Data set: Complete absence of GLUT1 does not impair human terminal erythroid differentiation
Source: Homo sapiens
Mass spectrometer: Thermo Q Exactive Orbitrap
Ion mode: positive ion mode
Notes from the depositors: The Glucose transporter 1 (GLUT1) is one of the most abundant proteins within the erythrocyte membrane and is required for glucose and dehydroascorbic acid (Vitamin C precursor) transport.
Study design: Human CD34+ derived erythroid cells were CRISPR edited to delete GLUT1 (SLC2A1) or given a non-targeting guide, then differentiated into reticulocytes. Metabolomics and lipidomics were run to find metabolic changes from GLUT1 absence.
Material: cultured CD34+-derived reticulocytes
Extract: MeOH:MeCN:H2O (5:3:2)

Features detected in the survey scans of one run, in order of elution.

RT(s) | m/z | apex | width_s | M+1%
170 | 152.1181 | 7.3e3 | 4 | -
170 | 429.2397 | 6.5e3 | 21 | -
170 | 129.1024 | 6.2e3 | 5 | -
170 | 132.0767 | 5.3e3 | 7 | -
170 | 452.3940 | 1.5e5 | 4 | 26
170 | 457.3493 | 8.4e4 | 4 | 26
170 | 136.0869 | 2.1e4 | 5 | -
170 | 297.1692 | 1.9e4 | 2 | -
170 | 122.9642 | 1.5e4 | 29 | -
170 | 564.3651 | 1.5e4 | 4 | -
170 | 436.3991 | 1.5e4 | 6 | -
170 | 368.4247 | 1.1e4 | 20 | -
170 | 480.4253 | 8.2e3 | 3 | -
170 | 717.5891 | 7.1e3 | 12 | -
170 | 135.0665 | 6.6e3 | 8 | -
170 | 798.5952 | 6.3e3 | 7 | -
170 | 796.0744 | 5.8e3 | 4 | -
170 | 842.6014 | 5.0e3 | 7 | -
171 | 408.3678 | 1.5e5 | 5 | 25
171 | 413.3231 | 6.4e4 | 5 | -
171 | 391.3412 | 3.9e4 | 5 | -
171 | 195.1226 | 2.5e4 | 5 | -
172 | 110.5221 | 3.0e4 | 9 | -
172 | 68.0504 | 1.5e4 | 6 | -
172 | 138.9064 | 1.1e4 | 22 | -
172 | 120.0558 | 1.1e4 | 7 | -
172 | 241.2033 | 8.5e3 | 8 | -
172 | 149.0822 | 7.3e3 | 7 | -
172 | 236.9980 | 6.3e3 | 7 | -
172 | 203.9334 | 5.2e3 | 9 | -
172 | 90.9773 | 2.0e5 | 14 | -
172 | 99.0558 | 1.7e5 | 4 | -
172 | 85.0767 | 1.7e5 | 2 | -
172 | 100.0636 | 1.6e5 | 3 | -
172 | 140.0817 | 1.2e5 | 5 | -
172 | 72.0690 | 1.0e5 | 3 | -
172 | 364.3415 | 9.3e4 | 5 | 22
172 | 369.2971 | 9.1e4 | 5 | 21
172 | 179.0926 | 8.0e4 | 5 | -
172 | 151.0964 | 6.4e4 | 5 | -
172 | 126.1027 | 5.4e4 | 4 | -
172 | 111.0920 | 5.3e4 | 5 | -
172 | 87.0923 | 5.2e4 | 2 | -
172 | 163.0977 | 4.9e4 | 4 | -
172 | 122.0715 | 4.9e4 | 6 | -
172 | 98.0718 | 4.6e4 | 4 | -
172 | 131.1180 | 4.3e4 | 55 | -
172 | 123.0791 | 3.8e4 | 2 | -
172 | 128.1183 | 3.0e4 | 4 | -
172 | 97.0765 | 2.9e4 | 5 | -
172 | 376.3181 | 2.6e4 | 2 | -
172 | 392.3727 | 2.5e4 | 5 | -
172 | 95.0609 | 2.4e4 | 6 | -
172 | 82.0533 | 2.4e4 | 3 | -
172 | 107.0707 | 2.4e4 | 4 | -
172 | 354.3360 | 2.2e4 | 2 | -
172 | 124.0507 | 2.2e4 | 5 | -
172 | 153.1134 | 2.1e4 | 7 | -
172 | 137.0821 | 2.0e4 | 4 | -
172 | 71.0612 | 1.6e4 | 6 | -
172 | 148.0868 | 1.4e4 | 4 | -
172 | 72.0452 | 1.3e4 | 8 | -
172 | 155.1290 | 1.3e4 | 8 | -
172 | 96.0687 | 1.2e4 | 4 | -
172 | 148.9353 | 1.2e4 | 28 | -
172 | 131.5336 | 1.0e4 | 35 | -
172 | 832.4851 | 8.3e3 | 6 | -
172 | 184.1443 | 6.7e3 | 26 | -
172 | 163.9070 | 6.3e3 | 15 | -
172 | 256.2632 | 6.0e3 | 3 | -
173 | 80.9486 | 2.0e5 | 30 | -
173 | 82.9456 | 6.7e4 | 30 | -
173 | 325.2709 | 4.6e4 | 5 | 25
173 | 878.5766 | 3.1e4 | 3 | -
173 | 883.5317 | 3.0e4 | 3 | -
173 | 414.3266 | 1.4e4 | 4 | -
173 | 348.3468 | 1.3e4 | 4 | -
173 | 842.5225 | 8.2e3 | 19 | -
173 | 435.3673 | 7.3e3 | 3 | -
173 | 753.5889 | 6.1e3 | 7 | -
173 | 190.9017 | 1.8e4 | 27 | -
173 | 190.9667 | 8.1e3 | 17 | -
174 | 172.9563 | 3.6e4 | 29 | -
174 | 96.9223 | 2.1e4 | 30 | -
174 | 159.9692 | 1.9e4 | 25 | -
174 | 213.9827 | 7.7e3 | 22 | -
174 | 473.3445 | 6.5e3 | 6 | -
174 | 347.3151 | 3.3e4 | 5 | -
174 | 367.3355 | 2.9e4 | 5 | -
174 | 828.5615 | 2.1e4 | 2 | -
174 | 141.9833 | 1.8e4 | 45 | -
174 | 111.5221 | 7.9e3 | 9 | -
174 | 140.9035 | 7.8e3 | 21 | -
174 | 595.4330 | 7.2e3 | 7 | -
174 | 196.0167 | 6.3e3 | 15 | -
174 | 332.3308 | 5.7e3 | 8 | -
174 | 556.4414 | 5.2e3 | 9 | -
175 | 85.0767 | 1.8e5 | 2 | -
175 | 98.5125 | 1.3e5 | 38 | -
175 | 87.0924 | 6.1e4 | 2 | -
175 | 126.1027 | 5.4e4 | 2 | -
175 | 520.3390 | 5.3e4 | 6 | 31
175 | 833.5183 | 2.8e4 | 2 | 59
175 | 70.0660 | 2.7e4 | 2 | -
175 | 357.1466 | 1.6e4 | 10 | -
175 | 128.9509 | 9.5e3 | 32 | -
175 | 125.1075 | 8.6e3 | 10 | -
175 | 884.6048 | 5.7e3 | 3 | -
175 | 163.9904 | 5.6e4 | 39 | -
175 | 107.9672 | 2.0e4 | 11 | -
175 | 114.0917 | 1.3e4 | 103 | -
175 | 185.0613 | 9.7e3 | 32 | -
175 | 90.5075 | 9.6e3 | 41 | -
175 | 180.9896 | 6.7e3 | 8 | -
175 | 169.9772 | 6.0e3 | 13 | -
175 | 196.8649 | 5.3e3 | 3 | -
176 | 383.3303 | 1.3e5 | 5 | 27
176 | 408.3079 | 1.1e5 | 2 | 25
176 | 228.1957 | 9.1e4 | 2 | -
176 | 226.1799 | 6.5e4 | 2 | -
176 | 431.3839 | 6.5e4 | 2 | -
176 | 244.1906 | 6.4e4 | 2 | -
176 | 250.1774 | 3.2e4 | 3 | -
176 | 209.1535 | 2.8e4 | 2 | -
176 | 200.9955 | 2.7e4 | 36 | -
176 | 198.1851 | 2.0e4 | 2 | -
176 | 221.1748 | 2.0e4 | 2 | -
176 | 193.1586 | 1.5e4 | 3 | -
176 | 227.1639 | 1.2e4 | 2 | -
176 | 214.1128 | 9.0e3 | 23 | -
176 | 205.0170 | 3.7e4 | 31 | -
176 | 744.1669 | 1.2e4 | 2 | -
176 | 165.9909 | 7.1e3 | 28 | -
176 | 213.1462 | 6.2e3 | 24 | -
176 | 203.2230 | 6.0e3 | 8 | -
176 | 146.1175 | 5.4e3 | 11 | -
176 | 130.0500 | 5.1e3 | 6 | -
177 | 184.0579 | 1.3e5 | 36 | -
177 | 455.3339 | 1.8e4 | 2 | -
177 | 729.1570 | 1.6e4 | 2 | -
177 | 729.8256 | 1.3e4 | 2 | -
177 | 730.8084 | 1.1e4 | 2 | -
177 | 199.0938 | 8.3e3 | 31 | -
177 | 231.1432 | 7.8e3 | 22 | -
177 | 446.1201 | 6.0e3 | 4 | -
177 | 68.9944 | 5.9e3 | 5 | -
177 | 714.4808 | 1.2e4 | 2 | 161
177 | 97.5149 | 9.1e3 | 31 | -
178 | 81.0455 | 6.4e4 | 2 | -
178 | 542.3212 | 3.7e4 | 8 | 32
178 | 766.5714 | 2.6e4 | 3 | -
178 | 685.1310 | 2.6e4 | 2 | 88
178 | 699.8064 | 2.3e4 | 2 | 116
178 | 672.4181 | 1.1e4 | 3 | -
178 | 686.7816 | 1.1e4 | 2 | -
178 | 453.3337 | 9.9e3 | 7 | -
178 | 130.5334 | 7.3e3 | 8 | -
178 | 512.4667 | 6.7e3 | 6 | -
178 | 790.5706 | 8.8e4 | 3 | -
178 | 756.5506 | 5.7e4 | 3 | 45
178 | 817.5902 | 5.5e4 | 3 | -
178 | 393.2194 | 2.9e4 | 3 | -
178 | 792.5847 | 2.8e4 | 3 | -
178 | 110.5221 | 2.5e4 | 3 | -
178 | 303.2891 | 1.4e4 | 3 | -
178 | 395.2200 | 1.3e4 | 2 | -
178 | 845.6204 | 1.0e4 | 4 | -
178 | 269.0740 | 7.4e3 | 38 | -
179 | 670.4565 | 2.0e4 | 3 | 123
179 | 171.1378 | 7.8e3 | 7 | -
179 | 856.5686 | 6.0e3 | 3 | -
179 | 87.0047 | 5.2e3 | 7 | -
179 | 655.7801 | 2.5e4 | 2 | 104
179 | 657.4305 | 1.2e4 | 2 | 124
179 | 672.1067 | 1.1e4 | 2 | -
179 | 423.3465 | 5.6e3 | 2 | -
180 | 520.3555 | 1.3e4 | 4 | -
180 | 326.2840 | 1.3e4 | 5 | -
180 | 102.0748 | 5.4e3 | 6 | -
180 | 158.9640 | 4.1e4 | 5 | -
180 | 216.9226 | 3.3e4 | 5 | -
180 | 641.1046 | 2.7e4 | 2 | 113
180 | 100.5104 | 7.1e3 | 23 | -
180 | 166.1168 | 6.3e3 | 8 | -
180 | 483.4083 | 5.2e3 | 6 | -
180 | 137.1073 | 5.0e3 | 7 | -
181 | 593.4170 | 5.5e4 | 4 | 34
181 | 226.9512 | 5.2e4 | 5 | -
181 | 626.4292 | 2.8e4 | 2 | 113
181 | 328.3206 | 2.4e4 | 3 | -
181 | 138.9953 | 2.4e4 | 34 | -
181 | 571.4354 | 2.1e4 | 4 | -
181 | 350.3027 | 2.1e4 | 2 | -
181 | 628.0810 | 1.3e4 | 2 | 126
181 | 431.3517 | 1.1e4 | 6 | -
181 | 218.9196 | 1.1e4 | 4 | -
181 | 186.9808 | 7.6e3 | 28 | -
181 | 190.9667 | 6.9e3 | 3 | -
181 | 257.1358 | 5.9e3 | 4 | -
181 | 704.2104 | 5.9e3 | 12 | -
181 | 196.0167 | 5.3e3 | 3 | -
181 | 182.9850 | 7.2e4 | 40 | -
181 | 406.3285 | 3.2e4 | 3 | 38
181 | 170.0963 | 3.0e4 | 76 | -
181 | 611.7537 | 2.9e4 | 2 | 76
181 | 338.3412 | 2.6e4 | 4 | 25
181 | 110.5221 | 2.3e4 | 8 | -
181 | 384.3469 | 1.8e4 | 3 | -
181 | 241.1407 | 7.6e3 | 28 | -
181 | 301.1407 | 7.4e3 | 24 | -
181 | 191.1277 | 7.1e3 | 35 | -
181 | 281.1646 | 7.1e3 | 6 | -
181 | 128.1071 | 6.7e3 | 15 | -
181 | 215.0889 | 6.7e3 | 5 | -
181 | 223.1804 | 5.9e3 | 9 | -
181 | 842.4435 | 5.5e3 | 3 | -
181 | 724.5243 | 5.0e3 | 4 | -
182 | 955.5890 | 8.8e4 | 2 | 61
182 | 409.3308 | 7.7e4 | 2 | -
182 | 395.3152 | 4.7e4 | 3 | -
182 | 431.3126 | 4.6e4 | 3 | 33
182 | 425.3234 | 4.4e4 | 2 | -
182 | 234.0970 | 3.9e4 | 64 | -
182 | 950.6340 | 2.6e4 | 2 | -
182 | 580.3605 | 2.2e4 | 4 | -
182 | 259.1691 | 1.9e4 | 3 | -
182 | 602.3426 | 1.2e4 | 3 | -
182 | 200.2007 | 8.4e3 | 62 | -
182 | 70.0489 | 7.3e3 | 42 | -
182 | 283.2630 | 7.3e3 | 5 | -
182 | 123.0805 | 6.5e3 | 7 | -
182 | 481.1581 | 5.8e3 | 7 | -
182 | 417.2970 | 4.4e4 | 2 | -
182 | 953.5740 | 2.4e4 | 2 | 56
182 | 597.0786 | 1.9e4 | 2 | 81
182 | 381.3151 | 1.8e4 | 2 | -
182 | 948.6198 | 1.2e4 | 3 | -
182 | 503.1070 | 1.0e4 | 7 | -
182 | 144.1019 | 7.1e3 | 13 | -
182 | 212.1360 | 6.1e3 | 6 | -
182 | 221.1535 | 5.1e3 | 4 | -
182 | 233.1537 | 4.9e3 | 3 | -
183 | 249.1847 | 4.6e4 | 3 | -
183 | 356.2789 | 3.3e4 | 2 | -
183 | 582.4030 | 1.6e4 | 2 | -
183 | 265.1794 | 1.3e4 | 2 | -
183 | 142.1225 | 5.6e3 | 4 | -
183 | 118.0654 | 5.3e3 | 7 | -
183 | 385.3460 | 3.8e4 | 4 | 26
183 | 188.0919 | 7.4e3 | 5 | -
183 | 225.1960 | 5.6e3 | 9 | -
184 | 425.3384 | 1.5e5 | 4 | 32
184 | 557.0942 | 6.0e4 | 7 | 40
184 | 583.3421 | 5.2e4 | 3 | 42
184 | 281.0507 | 4.5e4 | 7 | 17
184 | 564.1961 | 4.2e4 | 6 | 48
184 | 578.3870 | 2.2e4 | 2 | -
184 | 403.3565 | 9.6e3 | 3 | -
185 | 455.3487 | 1.7e4 | 6 | -
185 | 151.1310 | 7.1e3 | 13 | -
186 | 541.1203 | 5.2e4 | 7 | 50
186 | 559.0920 | 2.3e4 | 6 | -
186 | 519.1387 | 2.1e4 | 7 | 44
186 | 415.0362 | 1.6e4 | 6 | -
186 | 856.5677 | 9.9e3 | 4 | -
186 | 753.5887 | 9.8e3 | 7 | -
186 | 141.0715 | 9.6e3 | 11 | -
186 | 498.2821 | 6.9e3 | 6 | -
186 | 117.1025 | 6.3e3 | 23 | -
186 | 642.4804 | 5.7e4 | 8 | -
186 | 322.0773 | 2.1e4 | 7 | -
186 | 492.3231 | 2.0e4 | 11 | -
186 | 591.4957 | 1.7e4 | 7 | 32
186 | 799.5429 | 1.4e4 | 7 | 65
186 | 299.0613 | 1.3e4 | 7 | -
186 | 542.3204 | 1.2e4 | 6 | -
186 | 797.5848 | 1.1e4 | 6 | -
186 | 327.2713 | 1.0e4 | 4 | -
186 | 882.4910 | 9.8e3 | 10 | 63
186 | 801.6923 | 7.6e3 | 6 | -
186 | 298.0817 | 7.1e3 | 9 | -
186 | 156.0421 | 6.8e3 | 8 | -
186 | 738.5045 | 6.7e3 | 4 | -
187 | 371.1007 | 2.3e5 | 3 | 30
187 | 223.0634 | 2.0e5 | 3 | -
187 | 768.5872 | 1.8e5 | 6 | 46
187 | 832.5817 | 1.6e5 | 6 | 54
187 | 806.5659 | 1.4e5 | 6 | 54
187 | 633.1492 | 1.4e5 | 2 | 52
187 | 816.5867 | 1.3e5 | 7 | 51
187 | 762.5036 | 1.2e5 | 27 | 43
187 | 665.5685 | 1.0e5 | 6 | -
187 | 780.5500 | 1.0e5 | 6 | 49
187 | 818.6014 | 1.0e5 | 6 | 48
187 | 355.0694 | 7.2e4 | 3 | 27
187 | 656.2250 | 6.4e4 | 2 | 59
187 | 445.1194 | 5.4e4 | 3 | 47
187 | 248.0586 | 2.9e4 | 3 | -
187 | 611.1661 | 2.9e4 | 2 | -
187 | 224.0625 | 2.7e4 | 3 | -
187 | 844.6169 | 2.5e4 | 6 | -
187 | 225.0602 | 2.3e4 | 2 | -
187 | 593.1563 | 2.2e4 | 2 | -
187 | 475.2969 | 2.2e4 | 7 | 35
187 | 823.6383 | 1.7e4 | 6 | 60
187 | 647.5576 | 1.7e4 | 7 | 35
187 | 675.5156 | 1.4e4 | 13 | -
187 | 261.0877 | 1.4e4 | 5 | -
187 | 577.4798 | 1.4e4 | 7 | 38
187 | 649.1228 | 1.3e4 | 2 | -
187 | 355.3186 | 1.2e4 | 10 | -
187 | 802.5713 | 1.2e4 | 43 | 68
187 | 838.6301 | 1.2e4 | 7 | -
187 | 645.4292 | 1.2e4 | 7 | -
187 | 775.6386 | 1.2e4 | 10 | -
187 | 341.0174 | 1.0e4 | 5 | -
187 | 732.6097 | 9.9e3 | 53 | -
187 | 410.3055 | 9.3e3 | 6 | -
187 | 718.6387 | 9.1e3 | 16 | -
187 | 689.5317 | 9.1e3 | 11 | -
187 | 135.1168 | 8.7e3 | 23 | -
187 | 769.6690 | 8.6e3 | 4 | -
187 | 660.6141 | 8.4e3 | 6 | -
187 | 854.5499 | 8.0e3 | 8 | -
187 | 132.1020 | 8.0e3 | 37 | -
187 | 693.5982 | 7.9e3 | 4 | -
187 | 531.2517 | 7.8e3 | 3 | -
187 | 905.5806 | 7.4e3 | 14 | -
187 | 717.5407 | 7.3e3 | 8 | -
187 | 727.5704 | 7.2e3 | 4 | -
187 | 778.5719 | 7.0e3 | 4 | -
187 | 147.1167 | 6.9e3 | 3 | -
187 | 489.4268 | 6.8e3 | 6 | -
187 | 686.4368 | 6.8e3 | 9 | -
187 | 787.6783 | 6.4e3 | 6 | -
187 | 679.4175 | 6.4e3 | 5 | -
187 | 636.5224 | 6.3e3 | 5 | -
187 | 755.5743 | 5.7e3 | 3 | -
187 | 884.5983 | 5.3e3 | 2 | -
187 | 140.0681 | 1.5e5 | 11 | -
187 | 796.6182 | 1.1e5 | 7 | -
187 | 790.5709 | 1.0e5 | 7 | 51
187 | 463.3774 | 3.8e4 | 3 | 32
187 | 642.5785 | 3.7e4 | 6 | 48
187 | 766.5709 | 3.4e4 | 6 | 47
187 | 743.5432 | 2.1e4 | 4 | 57
187 | 459.3440 | 2.0e4 | 2 | -
187 | 798.6294 | 1.9e4 | 6 | -
187 | 840.5708 | 1.3e4 | 8 | 52
187 | 401.3409 | 1.2e4 | 4 | -
187 | 956.5917 | 1.1e4 | 2 | -
187 | 824.5543 | 1.1e4 | 6 | -
187 | 353.2294 | 9.7e3 | 16 | -
187 | 837.6109 | 8.6e3 | 6 | -
187 | 752.5560 | 7.9e3 | 28 | -
187 | 852.5315 | 7.2e3 | 10 | -
187 | 605.5109 | 7.2e3 | 4 | -
187 | 397.3238 | 6.7e3 | 25 | -
187 | 353.2843 | 5.8e3 | 3 | -
188 | 766.5372 | 1.6e5 | 25 | 53
188 | 794.6034 | 1.5e5 | 7 | 50
188 | 788.5188 | 8.0e4 | 27 | 53
188 | 756.5503 | 7.4e4 | 6 | 52
188 | 858.5812 | 3.4e4 | 10 | 51
188 | 737.5681 | 3.0e4 | 5 | 54
188 | 622.4432 | 2.8e4 | 7 | -
188 | 881.7556 | 2.5e4 | 7 | 54
188 | 623.4494 | 2.4e4 | 3 | -
188 | 971.5841 | 2.3e4 | 3 | 54
188 | 796.5804 | 2.0e4 | 6 | -
188 | 855.7397 | 1.4e4 | 6 | 45
188 | 807.6296 | 1.2e4 | 7 | -
188 | 742.5712 | 1.1e4 | 7 | -
188 | 856.5746 | 9.5e3 | 5 | -
188 | 830.5520 | 9.4e3 | 10 | -
188 | 764.5553 | 8.6e3 | 7 | -
188 | 508.3754 | 8.5e3 | 6 | -
188 | 643.5253 | 8.1e3 | 7 | -
188 | 670.4408 | 8.1e3 | 5 | -
188 | 929.6710 | 7.3e3 | 6 | -
188 | 493.3272 | 6.8e3 | 6 | -
188 | 906.5819 | 6.8e3 | 9 | -
188 | 860.6108 | 6.7e3 | 4 | -
188 | 161.1324 | 6.5e3 | 5 | -
188 | 149.1325 | 6.2e3 | 12 | -
188 | 749.6222 | 5.6e3 | 5 | -
188 | 668.5943 | 1.8e5 | 7 | 51
188 | 641.4779 | 1.2e5 | 8 | -
188 | 809.6653 | 7.3e4 | 7 | 62
188 | 812.5407 | 5.8e4 | 10 | 49
188 | 666.5717 | 5.0e4 | 6 | 33
188 | 907.7712 | 4.6e4 | 7 | 62
188 | 270.2788 | 3.7e4 | 3 | -
188 | 601.4856 | 3.3e4 | 6 | 55
188 | 644.4253 | 3.2e4 | 7 | -
188 | 339.2867 | 2.3e4 | 2 | -
188 | 643.4785 | 2.1e4 | 8 | 31
188 | 497.2787 | 2.0e4 | 8 | -
188 | 597.4121 | 1.8e4 | 4 | 53
188 | 842.6042 | 1.8e4 | 6 | 62
